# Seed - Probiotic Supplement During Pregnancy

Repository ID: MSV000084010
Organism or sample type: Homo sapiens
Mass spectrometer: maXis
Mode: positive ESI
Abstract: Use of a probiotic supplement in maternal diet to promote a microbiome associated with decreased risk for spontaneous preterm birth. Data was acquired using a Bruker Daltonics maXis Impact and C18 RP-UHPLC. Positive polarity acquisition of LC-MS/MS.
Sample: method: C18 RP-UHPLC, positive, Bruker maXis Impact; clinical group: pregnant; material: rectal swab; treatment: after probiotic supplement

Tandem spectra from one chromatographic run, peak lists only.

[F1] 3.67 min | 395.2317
89.059 999
133.086 766
144.077 169
149.059 171
164.084 206
166.084 141
177.112 424
225.152 171
237.131 182
262.156 639
263.159 217
265.162 149
393.193 371

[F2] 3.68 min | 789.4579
107.050 41
395.117 19
499.198 52
500.199 23
789.458 999

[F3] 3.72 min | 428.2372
89.060 55
107.085 11
163.028 13
188.078 13
195.107 12
217.047 13
218.108 14
219.068 12
229.080 12
232.073 215
233.080 60
234.077 11
249.123 12
251.081 15
262.129 11
277.076 12
277.101 22
281.139 11
303.121 11
403.211 12
419.224 11
425.225 52
425.722 16
426.230 23
428.237 999

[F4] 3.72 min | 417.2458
89.060 74
133.086 69
149.060 43
167.071 35
177.114 43
181.053 40
205.133 55
233.081 999
233.117 56
234.085 91

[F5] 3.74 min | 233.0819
77.039 295
100.992 134
105.035 519
105.069 66
106.038 172
117.000 68
147.986 167
148.988 49
149.058 98
160.993 563
161.997 274
162.986 56
163.025 53
164.984 157
165.995 110
179.003 537
180.008 192
181.004 77
182.994 50
184.008 126
186.994 60
197.013 387
198.017 96
199.019 41
201.008 105
215.028 176
216.034 90
233.083 999

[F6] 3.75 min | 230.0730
77.039 94
95.050 26
100.992 61
105.034 947
106.037 69
117.002 72
145.019 102
147.985 125
149.061 335
150.064 34
160.993 999
161.995 68
163.029 85
165.995 99
179.004 786
180.008 51
184.007 57
197.014 498
198.017 45
215.025 216

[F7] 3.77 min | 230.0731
77.039 149
95.051 29
100.990 73
105.034 944
106.039 80
117.002 55
119.003 39
145.019 108
147.985 184
149.061 336
150.066 34
160.993 999
161.996 74
163.029 45
165.996 131
179.004 824
180.006 55
184.005 68
197.015 548
198.020 57
215.025 255

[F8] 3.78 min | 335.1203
77.039 77
100.993 46
105.034 999
106.039 55
109.101 33
119.000 71
145.019 230
149.060 168
160.993 774
161.995 69
163.029 198
179.003 744
181.044 35
197.016 621
198.017 57
207.058 138
215.027 193
230.073 558
231.080 39
241.044 38
249.047 317
250.045 38
267.057 666
268.064 81
285.070 160
286.071 33
332.220 32
333.220 53

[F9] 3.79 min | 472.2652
89.060 13
133.088 15
145.019 5
149.062 5
177.115 7
233.080 30
261.114 40
262.121 10
263.130 42
264.136 7
265.144 10
469.257 34
469.756 28
470.261 8
472.265 999

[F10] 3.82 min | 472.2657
87.045 14
89.058 14
131.087 29
133.088 21
177.113 18
233.082 131
234.086 27
253.110 10
261.113 238
262.117 35
263.129 108
264.131 13
265.144 66
266.151 14
267.122 20
267.157 18
283.091 10
447.236 10
469.259 57
469.762 25
470.276 28
472.265 999

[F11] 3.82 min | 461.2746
89.060 136
133.088 138
144.079 81
155.102 35
166.092 52
177.116 84
221.141 45
232.098 37
233.083 354
234.088 165
235.091 46
247.096 42
249.150 231
250.152 34
251.130 60
251.165 999
252.168 153
261.112 99
263.128 134
265.142 48
289.103 61
299.070 40
305.144 35

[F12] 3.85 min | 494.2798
89.061 12
133.088 19
177.114 7
251.169 6
491.269 22
491.776 18
492.273 7
494.279 999

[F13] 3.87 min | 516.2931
89.061 6
133.087 7
177.115 8
233.080 6
305.141 32
306.146 5
513.286 19
513.784 11
514.291 6
516.293 999

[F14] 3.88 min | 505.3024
87.045 46
89.060 742
90.064 64
122.066 42
133.087 999
134.092 78
144.078 288
166.090 216
177.114 650
178.118 75
199.094 48
221.141 159
233.083 52
243.124 49
261.138 37
277.108 49
287.151 39
293.146 46
295.160 134
331.179 70
349.188 48
375.206 66
393.214 39
435.230 47
479.254 44
502.272 69
502.779 37

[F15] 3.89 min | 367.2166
105.032 48
131.005 46
149.061 37
160.994 118
167.070 49
179.003 130
197.019 41
207.074 45
215.026 39
233.118 175
249.110 45
251.129 825
252.132 122
265.143 39
279.161 67
291.159 85
293.144 86
309.174 82
334.181 41
349.207 149
365.145 318
365.200 650
367.217 999

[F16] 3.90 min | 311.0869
92.050 178
108.045 393
109.049 29
127.052 39
141.055 39
154.063 111
155.071 75
156.013 387
156.079 999
157.016 21
157.051 23
157.081 74
173.061 86
218.026 93
230.083 46
245.107 119
311.087 169

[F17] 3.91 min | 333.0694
97.065 105
99.081 111
105.036 206
131.007 82
149.062 446
151.038 80
155.040 139
160.993 420
161.087 91
173.051 324
177.056 161
179.004 522
181.051 121
191.065 304
197.016 309
209.073 152
215.028 217
249.047 87
263.133 158
265.147 88
267.160 99
285.068 96
331.216 109
333.070 999

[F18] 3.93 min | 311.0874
80.049 21
92.050 179
93.056 28
105.034 38
108.046 503
127.053 66
141.055 60
145.019 26
149.062 45
154.062 126
155.039 43
155.071 91
156.014 442
156.079 999
157.018 36
157.081 72
160.993 29
163.032 22
173.060 114
191.062 45
209.072 28
218.026 70
230.084 53
245.107 104
246.117 21
309.175 120
311.086 196

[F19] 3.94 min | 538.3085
89.061 6
133.087 8
177.118 6
233.080 8
277.109 64
278.112 5
325.130 6
535.301 19
535.793 10
536.297 14
538.308 999

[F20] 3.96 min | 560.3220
133.088 9
144.078 6
177.114 8
557.317 12
557.819 10
560.322 999

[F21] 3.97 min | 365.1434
149.058 204
160.992 106
163.077 113
175.077 106
179.002 136
197.018 148
237.085 250
243.100 127
249.145 106
281.072 162
293.083 123
299.086 309
317.104 173
321.172 112
335.191 113
347.194 337
349.204 249
363.185 535
363.223 792
365.143 999

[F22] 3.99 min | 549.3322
89.062 67
103.039 30
133.089 126
134.085 28
177.112 78
221.143 31
233.082 232
234.081 36
237.116 40
249.151 39
259.102 32
265.148 33
267.162 31
269.084 29
305.142 48
321.170 43
323.189 72
325.170 49
337.111 999
338.114 187
339.141 29
347.151 40
349.206 32
427.073 28
489.284 32
547.266 63

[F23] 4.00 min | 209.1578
77.040 130
99.045 39
105.035 999
107.052 53
149.061 567
150.064 52
179.039 39

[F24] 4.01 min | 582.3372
89.061 10
133.088 15
144.080 10
166.094 5
177.114 8
237.114 19
365.145 11
365.202 5
579.334 19
580.327 8
582.337 999

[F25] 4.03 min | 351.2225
105.035 46
149.061 74
160.998 44
243.093 37
291.163 39
333.207 103
349.169 159
349.207 257
351.221 999

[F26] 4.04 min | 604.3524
89.060 6
133.089 17
177.115 8
217.084 8
601.334 13
601.840 10
602.346 6
604.351 999

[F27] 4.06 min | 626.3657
89.061 8
144.079 10
177.114 7
479.003 9
540.016 7
541.026 33
542.024 10
559.034 6
622.045 10
623.048 285
623.354 18
623.858 8
624.049 72
626.365 999

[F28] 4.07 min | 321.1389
105.031 22
133.105 24
177.084 18
179.004 19
291.177 19
305.179 39
321.138 999

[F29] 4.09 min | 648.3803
89.062 8
133.088 13
166.093 7
177.116 8
221.148 6
233.086 5
337.113 23
349.206 8
645.368 14
645.870 9
646.359 6
648.381 999

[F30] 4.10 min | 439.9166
95.085 89
133.087 133
145.020 85
155.109 69
177.117 73
179.007 72
181.062 95
189.042 90
197.060 65
207.059 124
230.048 195
233.083 886
234.086 141
243.087 69
245.140 68
277.104 87
321.132 93
419.254 62
437.262 957
437.913 592
438.205 67
438.266 503
439.916 999

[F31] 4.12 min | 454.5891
133.087 189
144.078 238
166.091 143
177.114 170
179.000 138
189.045 253
196.088 187
207.054 280
218.099 165
233.077 626
247.138 125
249.049 156
249.118 155
249.147 227
251.085 268
277.104 324
303.123 162
321.124 134
435.286 339
438.239 176
451.278 239
452.272 515
452.918 999

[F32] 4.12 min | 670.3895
89.060 9
133.087 18
144.079 13
166.088 6
177.113 11
210.122 5
249.150 8
349.167 5
667.378 17
667.877 14
668.383 6
670.390 999

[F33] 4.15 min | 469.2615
89.059 87
123.082 32
133.087 76
138.033 46
140.071 31
166.095 31
177.113 71
189.045 95
215.028 32
233.072 65
234.080 53
249.115 48
251.085 71
261.114 63
262.123 49
277.101 83
321.127 39
351.179 40
409.220 35
449.253 36
450.250 30
466.257 32
467.261 402
469.259 999

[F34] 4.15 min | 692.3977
89.059 7
133.088 15
166.088 8
177.112 13
335.184 7
349.162 5
349.206 8
351.185 6
351.218 5
688.868 5
689.391 10
689.892 12
692.398 999

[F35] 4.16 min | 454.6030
89.061 606
90.062 202
102.067 343
125.099 374
133.087 719
160.989 235
177.113 459
209.127 240
233.079 798
247.133 204
249.111 760
249.149 197
265.085 202
267.088 237
283.092 240
435.218 199
435.279 500
437.239 217
451.269 328
452.280 999

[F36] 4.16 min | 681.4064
89.059 56
133.086 119
166.094 40
177.114 55
233.083 28
313.115 29
337.109 135
349.200 38
365.142 208
365.199 70
366.144 58
367.174 35
377.167 30
677.871 55
678.384 32
679.244 999
679.393 41

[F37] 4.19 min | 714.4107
89.060 39
102.068 26
133.087 100
144.077 31
146.094 15
177.112 65
199.127 17
210.118 14
711.393 33
712.369 19
714.411 999

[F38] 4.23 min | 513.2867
80.054 37
89.059 127
102.067 91
124.079 120
133.085 361
134.092 37
144.077 164
165.087 37
166.090 68
177.112 200
210.114 38
217.082 142
221.138 62
227.058 33
227.102 36
233.077 80
247.092 39
289.111 33
289.138 38
291.159 68
305.172 37
393.214 48
421.153 42
496.939 45
510.333 34
511.282 230
511.615 194
513.285 999

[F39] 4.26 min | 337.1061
211.066 23
335.183 999
337.105 108

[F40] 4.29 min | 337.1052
160.990 42
237.108 21
335.183 999
337.106 149

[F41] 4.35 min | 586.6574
73.026 52
87.043 125
89.058 254
102.066 117
124.079 172
133.084 472
134.090 56
144.074 202
146.093 86
166.089 85
168.103 61
177.111 366
210.115 50
215.125 159
217.086 76
221.139 66
265.158 50
335.186 79
337.100 71
393.208 51
481.252 61
525.285 57
558.015 70
569.316 59
583.382 60
584.651 101
584.977 111
586.657 999

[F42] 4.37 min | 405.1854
71.048 42
97.064 46
97.100 86
107.082 87
123.078 101
125.059 50
125.097 115
163.074 42
169.084 88
171.099 140
199.092 58
217.105 41
223.059 46
225.105 66
227.124 113
243.121 41
245.142 52
331.138 43
387.209 45
403.208 178
403.264 52
405.184 999

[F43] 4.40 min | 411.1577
91.053 61
95.047 72
105.067 96
107.082 210
121.099 47
125.054 48
131.083 334
132.085 63
133.096 41
149.093 393
150.096 55
167.106 49
171.076 116
197.078 43
231.098 224
245.065 47
249.110 67
269.083 40
269.136 42
291.116 489
292.122 119
293.128 48
351.137 999
352.139 164
408.231 73
409.212 95
409.253 223
411.158 672

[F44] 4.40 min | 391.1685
83.082 370
97.099 447
107.082 329
111.078 225
125.093 999
129.085 254
131.083 339
135.079 196
139.073 271
149.059 248
149.094 277
157.084 443
171.097 589
189.110 209
203.124 213
213.111 190
217.141 225
227.127 364
228.132 198
231.117 238
233.076 393
234.080 279
245.135 852
262.115 217
355.209 281
373.200 503
389.191 953
389.230 198

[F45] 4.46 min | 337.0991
105.028 33
145.015 29
149.057 76
149.093 29
163.028 27
167.065 35
172.954 41
196.947 27
203.064 39
219.056 37
253.010 33
335.178 999
337.100 163

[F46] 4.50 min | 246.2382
88.074 130
102.089 73
105.067 57
106.083 175
179.001 50
187.027 39
228.228 231
246.239 999

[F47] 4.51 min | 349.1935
147.114 49
149.094 71
159.114 78
160.116 49
167.104 56
175.073 56
233.074 101
267.119 103
273.174 55
291.145 60
347.140 160
347.184 115
349.192 999

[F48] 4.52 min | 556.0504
89.058 208
102.065 58
124.077 48
133.082 173
144.073 60
146.090 34
160.990 93
166.086 38
177.108 96
178.999 140
197.009 96
261.105 999
262.108 109
277.070 129
295.082 279
296.082 36
313.090 131
315.045 136
316.040 34
317.128 49
317.168 53
319.110 37
321.154 36
323.075 299
333.053 111
341.085 46
554.545 49
556.048 76

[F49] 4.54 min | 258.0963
77.036 54
105.031 638
106.034 40
112.988 51
115.004 48
116.997 43
130.998 25
133.014 42
147.980 97
160.987 999
161.990 56
163.072 200
164.074 28
164.979 24
165.018 27
165.990 78
173.045 52
175.002 43
178.997 822
179.970 29
180.001 47
191.054 35
193.015 66
197.008 573
198.010 51
211.023 35
215.018 209
216.021 24

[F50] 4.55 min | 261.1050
56.970 9
105.031 119
106.034 39
112.987 12
115.002 11
123.079 14
160.988 136
161.990 57
162.986 11
165.019 10
165.994 10
173.041 14
175.004 12
178.997 152
180.003 31
181.000 14
182.993 14
184.001 20
193.010 20
197.011 71
198.011 43
199.004 11
200.998 11
211.023 10
215.019 51
216.024 28
243.058 10
261.105 999

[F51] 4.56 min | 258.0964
77.035 48
96.992 28
105.030 999
106.035 58
112.988 107
115.003 57
116.998 56
133.015 23
147.981 73
151.028 23
160.987 960
161.991 116
163.072 237
165.989 81
173.043 42
175.005 95
178.998 634
179.971 34
180.001 70
184.000 37
187.062 25
193.012 80
197.008 511
198.009 30
205.072 23
211.026 43
215.018 264
233.033 27
